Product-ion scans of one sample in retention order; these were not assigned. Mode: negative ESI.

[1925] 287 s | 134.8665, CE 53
| m/z | rel. int. |
|---|---|
| 92.0262 | 999 |
| 65.0145 | 397 |
| 134.8669 | 238 |
| 66.0097 | 131 |
| 106.0299 | 45 |
| 133.0170 | 38 |
| 91.9919 | 38 |
| 89.0249 | 34 |

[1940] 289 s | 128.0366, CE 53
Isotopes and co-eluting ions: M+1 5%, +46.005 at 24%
| m/z | rel. int. |
|---|---|
| 128.0369 | 999 |
| 91.9919 | 149 |
| 125.0357 | 140 |
| 88.0289 | 116 |

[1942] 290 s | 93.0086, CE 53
| m/z | rel. int. |
|---|---|
| 93.0104 | 999 |
| 65.0146 | 901 |
| 65.9987 | 292 |

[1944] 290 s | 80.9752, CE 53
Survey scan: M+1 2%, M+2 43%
| m/z | rel. int. |
|---|---|
| 72.8075 | 999 |
| 75.9845 | 813 |

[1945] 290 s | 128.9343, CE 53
| m/z | rel. int. |
|---|---|
| 84.9439 | 999 |
| 91.9892 | 218 |
| 127.1695 | 177 |
| 94.0910 | 172 |
| 61.9463 | 169 |

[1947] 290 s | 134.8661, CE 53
| m/z | rel. int. |
|---|---|
| 92.0263 | 999 |
| 134.8669 | 468 |
| 65.0145 | 456 |
| 66.0099 | 192 |
| 91.9895 | 89 |
| 89.0250 | 69 |
| 72.0337 | 36 |

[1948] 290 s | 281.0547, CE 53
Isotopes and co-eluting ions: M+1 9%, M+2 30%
| m/z | rel. int. |
|---|---|
| 91.9904 | 999 |
| 147.2537 | 519 |
| 154.7109 | 519 |
| 227.1263 | 496 |
| 59.1846 | 437 |
| 51.2157 | 419 |
| 53.1040 | 410 |

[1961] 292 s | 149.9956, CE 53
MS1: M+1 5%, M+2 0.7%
| m/z | rel. int. |
|---|---|
| 149.9957 | 999 |
| 106.0062 | 553 |
| 91.9930 | 296 |
| 137.8859 | 205 |
| 91.9881 | 201 |
| 55.9066 | 151 |

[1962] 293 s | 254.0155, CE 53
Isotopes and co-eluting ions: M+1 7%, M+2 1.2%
| m/z | rel. int. |
|---|---|
| 61.9884 | 999 |

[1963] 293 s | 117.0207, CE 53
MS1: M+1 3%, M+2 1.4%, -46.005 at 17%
| m/z | rel. int. |
|---|---|
| 73.0297 | 999 |
| 117.0209 | 244 |
| 91.9937 | 183 |
| 91.9878 | 133 |
| 99.9267 | 73 |
| 99.0101 | 71 |
| 85.9411 | 54 |

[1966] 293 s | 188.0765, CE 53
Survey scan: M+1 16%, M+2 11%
| m/z | rel. int. |
|---|---|
| 58.0297 | 999 |
| 82.9379 | 634 |
| 93.0383 | 585 |
| 85.1039 | 546 |

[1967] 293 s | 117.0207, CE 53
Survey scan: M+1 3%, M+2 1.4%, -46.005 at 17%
| m/z | rel. int. |
|---|---|
| 91.9896 | 999 |
| 99.6921 | 309 |
| 114.6824 | 302 |
| 87.1299 | 289 |
| 85.6754 | 275 |
| 62.4998 | 272 |
| 65.0636 | 236 |
| 54.3120 | 236 |
| 55.4441 | 219 |

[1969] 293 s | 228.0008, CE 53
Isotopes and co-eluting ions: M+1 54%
| m/z | rel. int. |
|---|---|
| 148.0421 | 999 |
| 91.9937 | 537 |
| 79.9579 | 536 |
| 209.7999 | 432 |

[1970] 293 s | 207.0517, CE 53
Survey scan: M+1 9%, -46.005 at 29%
| m/z | rel. int. |
|---|---|
| 91.9920 | 999 |
| 144.1699 | 567 |
| 176.5487 | 508 |
| 184.9772 | 494 |
| 66.3420 | 489 |
| 61.6462 | 380 |

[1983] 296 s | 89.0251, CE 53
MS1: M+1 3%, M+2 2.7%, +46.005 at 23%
| m/z | rel. int. |
|---|---|
| 89.0251 | 999 |
| 71.0140 | 31 |
| 87.0095 | 21 |
| 74.2114 | 17 |
| 72.5222 | 14 |
| 59.8214 | 14 |

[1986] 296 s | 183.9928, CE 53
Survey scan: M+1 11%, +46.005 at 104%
| m/z | rel. int. |
|---|---|
| 68.9958 | 999 |
| 69.9992 | 374 |
| 113.9903 | 251 |
| 112.9874 | 123 |
| 91.9903 | 56 |
| 169.9839 | 49 |
| 98.9848 | 46 |
| 63.0841 | 41 |
| 67.0923 | 39 |

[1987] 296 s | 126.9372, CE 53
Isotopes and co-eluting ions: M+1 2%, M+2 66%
| m/z | rel. int. |
|---|---|
| 82.9465 | 999 |
| 80.9656 | 199 |
| 91.9919 | 189 |
| 121.0901 | 116 |
| 61.9660 | 100 |
| 57.9209 | 91 |

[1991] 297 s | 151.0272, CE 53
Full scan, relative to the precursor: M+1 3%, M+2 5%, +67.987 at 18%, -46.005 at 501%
| m/z | rel. int. |
|---|---|
| 151.0277 | 999 |
| 108.0218 | 644 |
| 91.9912 | 216 |
| 65.9985 | 147 |
| 73.8899 | 101 |
| 51.9750 | 83 |

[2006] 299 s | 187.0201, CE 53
| m/z | rel. int. |
|---|---|
| 58.0298 | 999 |
| 125.0743 | 220 |
| 171.1163 | 203 |
| 63.0651 | 178 |
| 105.0403 | 176 |
| 74.9757 | 169 |
| 76.9609 | 165 |

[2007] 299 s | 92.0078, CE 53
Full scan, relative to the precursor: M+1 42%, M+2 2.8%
| m/z | rel. int. |
|---|---|
| 50.8932 | 999 |
| 75.5256 | 971 |
| 68.3233 | 891 |

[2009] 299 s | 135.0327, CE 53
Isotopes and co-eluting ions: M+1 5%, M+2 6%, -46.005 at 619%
| m/z | rel. int. |
|---|---|
| 92.0262 | 999 |
| 135.0327 | 746 |
| 65.0146 | 455 |
| 91.9900 | 250 |
| 66.0098 | 180 |
| 86.9735 | 95 |
| 54.0129 | 91 |

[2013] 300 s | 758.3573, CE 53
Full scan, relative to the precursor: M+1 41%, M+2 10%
| m/z | rel. int. |
|---|---|
| 79.9578 | 999 |
| 514.2847 | 741 |
| 80.9657 | 141 |
| 106.9821 | 93 |
| 124.0093 | 49 |
| 91.9925 | 34 |

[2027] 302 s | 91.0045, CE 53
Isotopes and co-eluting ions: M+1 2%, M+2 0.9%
| m/z | rel. int. |
|---|---|
| 65.3880 | 999 |
| 89.1858 | 996 |
| 70.8774 | 886 |
| 57.2333 | 852 |
| 54.7153 | 825 |

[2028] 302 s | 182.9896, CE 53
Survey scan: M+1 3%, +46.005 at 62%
| m/z | rel. int. |
|---|---|
| 68.9959 | 999 |
| 112.9871 | 252 |

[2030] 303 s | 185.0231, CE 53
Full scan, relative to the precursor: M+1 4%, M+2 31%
| m/z | rel. int. |
|---|---|
| 68.9959 | 999 |
| 91.9907 | 718 |
| 66.8884 | 236 |
| 54.9777 | 216 |
| 69.9749 | 207 |

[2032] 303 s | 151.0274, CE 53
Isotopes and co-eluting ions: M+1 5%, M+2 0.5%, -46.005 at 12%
| m/z | rel. int. |
|---|---|
| 109.0253 | 999 |
| 108.0218 | 361 |
| 91.9920 | 315 |
| 65.9987 | 240 |
| 104.0097 | 222 |
| 82.9589 | 214 |
| 108.8718 | 207 |

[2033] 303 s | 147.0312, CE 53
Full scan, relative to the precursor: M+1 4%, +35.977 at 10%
| m/z | rel. int. |
|---|---|
| 59.0138 | 999 |
| 71.0140 | 828 |
| 91.9904 | 571 |
| 105.8992 | 469 |
| 124.8734 | 417 |

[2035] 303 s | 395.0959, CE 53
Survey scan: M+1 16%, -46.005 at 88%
| m/z | rel. int. |
|---|---|
| 151.0276 | 999 |
| 108.0216 | 864 |
| 286.3082 | 151 |
| 72.8756 | 122 |
| 212.8740 | 99 |
| 52.9109 | 89 |
| 82.0894 | 88 |

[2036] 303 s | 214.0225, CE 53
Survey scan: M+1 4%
| m/z | rel. int. |
|---|---|
| 61.9885 | 999 |
| 91.9917 | 183 |
| 151.0271 | 164 |
| 108.0215 | 109 |
| 187.9777 | 99 |
| 144.1213 | 98 |
| 128.0423 | 84 |
| 60.9596 | 82 |
| 70.0209 | 72 |
| 55.0537 | 65 |

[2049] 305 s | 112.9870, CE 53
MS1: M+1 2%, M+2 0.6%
| m/z | rel. int. |
|---|---|
| 68.9959 | 999 |
| 112.9874 | 36 |

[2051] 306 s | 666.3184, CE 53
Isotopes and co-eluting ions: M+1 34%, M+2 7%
| m/z | rel. int. |
|---|---|
| 79.9578 | 999 |
| 514.2846 | 737 |
| 80.9657 | 138 |
| 106.9822 | 94 |
| 124.0089 | 33 |
| 666.3181 | 30 |

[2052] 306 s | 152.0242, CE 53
| m/z | rel. int. |
|---|---|
| 109.0257 | 999 |
| 108.0220 | 264 |
| 109.0188 | 258 |
| 91.9912 | 254 |
| 65.9988 | 215 |
| 67.0022 | 196 |
| 68.9388 | 89 |
| 125.0992 | 83 |
| 62.8939 | 82 |
| 54.0440 | 76 |

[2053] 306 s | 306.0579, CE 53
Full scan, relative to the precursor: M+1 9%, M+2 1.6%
| m/z | rel. int. |
|---|---|
| 61.9884 | 999 |
| 91.9916 | 121 |
| 74.0462 | 57 |
| 57.0745 | 49 |

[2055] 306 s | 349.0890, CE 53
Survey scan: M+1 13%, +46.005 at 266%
| m/z | rel. int. |
|---|---|
| 91.9892 | 999 |
| 105.0206 | 839 |
| 59.0135 | 215 |
| 212.8333 | 196 |

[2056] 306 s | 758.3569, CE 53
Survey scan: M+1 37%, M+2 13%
| m/z | rel. int. |
|---|---|
| 79.9578 | 999 |
| 515.2880 | 509 |
| 514.2867 | 224 |
| 80.9658 | 125 |
| 106.9821 | 116 |
| 91.9922 | 94 |
| 124.0086 | 33 |
| 295.9451 | 30 |

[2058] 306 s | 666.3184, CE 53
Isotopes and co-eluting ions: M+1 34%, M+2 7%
| m/z | rel. int. |
|---|---|
| 79.9577 | 999 |
| 515.2878 | 652 |
| 91.9910 | 163 |
| 514.2817 | 139 |
| 80.9657 | 91 |
| 106.9822 | 80 |
| 124.0090 | 35 |
| 489.7367 | 30 |

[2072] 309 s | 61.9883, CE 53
| m/z | rel. int. |
|---|---|
| 61.9883 | 999 |

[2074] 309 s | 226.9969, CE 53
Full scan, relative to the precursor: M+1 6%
| m/z | rel. int. |
|---|---|
| 112.9897 | 999 |
| 71.0140 | 548 |
| 99.0104 | 441 |
| 53.9511 | 370 |
| 53.0746 | 317 |

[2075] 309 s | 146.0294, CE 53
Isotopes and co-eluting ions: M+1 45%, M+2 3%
| m/z | rel. int. |
|---|---|
| 143.8536 | 999 |
| 73.8797 | 806 |
| 52.9291 | 707 |
| 70.6403 | 653 |

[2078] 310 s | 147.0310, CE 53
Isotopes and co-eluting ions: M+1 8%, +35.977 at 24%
| m/z | rel. int. |
|---|---|
| 129.0209 | 999 |
| 91.9895 | 897 |
| 85.0302 | 799 |
| 130.7763 | 777 |
| 73.5693 | 680 |
| 81.4414 | 639 |
| 67.6537 | 628 |

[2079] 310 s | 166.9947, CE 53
| m/z | rel. int. |
|---|---|
| 91.9908 | 999 |
| 68.9959 | 545 |
| 77.7823 | 273 |
| 123.7286 | 258 |
| 141.5468 | 255 |
| 104.7093 | 235 |
| 58.8004 | 231 |
| 67.4610 | 229 |
| 52.9789 | 222 |
| 56.4882 | 215 |

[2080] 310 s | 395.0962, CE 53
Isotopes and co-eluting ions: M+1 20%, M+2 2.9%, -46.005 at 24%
| m/z | rel. int. |
|---|---|
| 91.9933 | 999 |
| 108.0217 | 519 |
| 195.0226 | 442 |
| 151.0281 | 345 |
| 128.1549 | 310 |
| 136.8808 | 300 |

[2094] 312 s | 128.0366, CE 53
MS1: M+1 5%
| m/z | rel. int. |
|---|---|
| 128.0369 | 999 |
| 91.9916 | 158 |
| 102.1170 | 153 |
| 102.9649 | 144 |
| 68.9029 | 128 |

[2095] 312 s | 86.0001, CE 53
| m/z | rel. int. |
|---|---|
| 86.0002 | 999 |

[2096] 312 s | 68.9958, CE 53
| m/z | rel. int. |
|---|---|
| 57.6163 | 999 |
| 52.4035 | 967 |

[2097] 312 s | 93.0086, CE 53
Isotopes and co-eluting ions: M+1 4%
| m/z | rel. int. |
|---|---|
| 93.0102 | 999 |
| 65.0146 | 829 |
| 64.0065 | 374 |
| 56.0807 | 219 |

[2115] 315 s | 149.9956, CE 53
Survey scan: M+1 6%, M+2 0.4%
| m/z | rel. int. |
|---|---|
| 149.9960 | 999 |
| 106.0059 | 544 |
| 72.7642 | 291 |
| 59.4892 | 263 |
| 50.6417 | 241 |

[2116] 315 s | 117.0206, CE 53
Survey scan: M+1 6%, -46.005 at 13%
| m/z | rel. int. |
|---|---|
| 73.0297 | 999 |
| 117.0207 | 248 |
| 107.6083 | 100 |
| 54.1881 | 75 |

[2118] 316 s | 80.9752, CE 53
| m/z | rel. int. |
|---|---|
| 59.4148 | 999 |
| 74.9305 | 981 |
| 55.3319 | 977 |

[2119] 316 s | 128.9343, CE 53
| m/z | rel. int. |
|---|---|
| 85.0305 | 999 |
| 84.9439 | 600 |
| 91.9896 | 502 |
| 88.9374 | 237 |

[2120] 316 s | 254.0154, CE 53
| m/z | rel. int. |
|---|---|
| 61.9884 | 999 |
| 91.9919 | 199 |
| 145.7717 | 121 |
| 57.5428 | 116 |
| 81.6463 | 115 |

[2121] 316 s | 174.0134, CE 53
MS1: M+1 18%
| m/z | rel. int. |
|---|---|
| 91.9912 | 999 |
| 59.1159 | 660 |
| 114.3288 | 621 |
| 75.6459 | 524 |
| 129.3619 | 522 |
| 98.3941 | 517 |
| 59.1128 | 516 |
| 52.3362 | 514 |
| 51.8838 | 444 |
| 53.2183 | 444 |

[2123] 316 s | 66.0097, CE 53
| m/z | rel. int. |
|---|---|
| 66.0098 | 999 |
| 51.6071 | 18 |
| 61.6008 | 15 |

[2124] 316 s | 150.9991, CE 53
| m/z | rel. int. |
|---|---|
| 108.0217 | 999 |
| 65.9986 | 194 |
| 126.0324 | 108 |

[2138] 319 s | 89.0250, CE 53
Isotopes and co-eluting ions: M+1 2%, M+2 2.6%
| m/z | rel. int. |
|---|---|
| 89.0251 | 999 |
| 71.0138 | 40 |
| 53.3859 | 22 |
| 57.0775 | 19 |
| 54.2449 | 18 |

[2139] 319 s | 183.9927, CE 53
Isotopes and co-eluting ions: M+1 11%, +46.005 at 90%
| m/z | rel. int. |
|---|---|
| 68.9958 | 999 |
| 69.9992 | 504 |
| 113.9905 | 206 |
| 112.9874 | 59 |
| 91.9905 | 52 |
| 71.0247 | 50 |
| 66.9718 | 49 |
| 99.0349 | 48 |

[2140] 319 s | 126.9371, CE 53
| m/z | rel. int. |
|---|---|
| 82.9465 | 999 |
| 91.9926 | 350 |
| 100.3699 | 228 |
| 111.2294 | 200 |
| 78.2155 | 184 |
| 55.1331 | 170 |
| 64.8843 | 162 |

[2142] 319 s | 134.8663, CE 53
| m/z | rel. int. |
|---|---|
| 134.8669 | 999 |
| 92.0263 | 795 |
| 91.9932 | 454 |
| 65.0147 | 386 |
| 89.0253 | 294 |
| 125.0209 | 192 |
| 99.8932 | 183 |
| 93.0979 | 180 |

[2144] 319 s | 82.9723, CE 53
| m/z | rel. int. |
|---|---|
| 66.2910 | 999 |
| 64.6243 | 947 |
| 72.0351 | 932 |
| 67.0908 | 852 |
| 69.5929 | 846 |

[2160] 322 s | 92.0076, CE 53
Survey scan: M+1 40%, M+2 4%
| m/z | rel. int. |
|---|---|
| 64.1948 | 999 |
| 73.2346 | 932 |
| 50.1883 | 874 |
| 56.7184 | 872 |
| 57.5160 | 792 |

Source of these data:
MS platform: Thermo Q Exactive Orbitrap
Preparation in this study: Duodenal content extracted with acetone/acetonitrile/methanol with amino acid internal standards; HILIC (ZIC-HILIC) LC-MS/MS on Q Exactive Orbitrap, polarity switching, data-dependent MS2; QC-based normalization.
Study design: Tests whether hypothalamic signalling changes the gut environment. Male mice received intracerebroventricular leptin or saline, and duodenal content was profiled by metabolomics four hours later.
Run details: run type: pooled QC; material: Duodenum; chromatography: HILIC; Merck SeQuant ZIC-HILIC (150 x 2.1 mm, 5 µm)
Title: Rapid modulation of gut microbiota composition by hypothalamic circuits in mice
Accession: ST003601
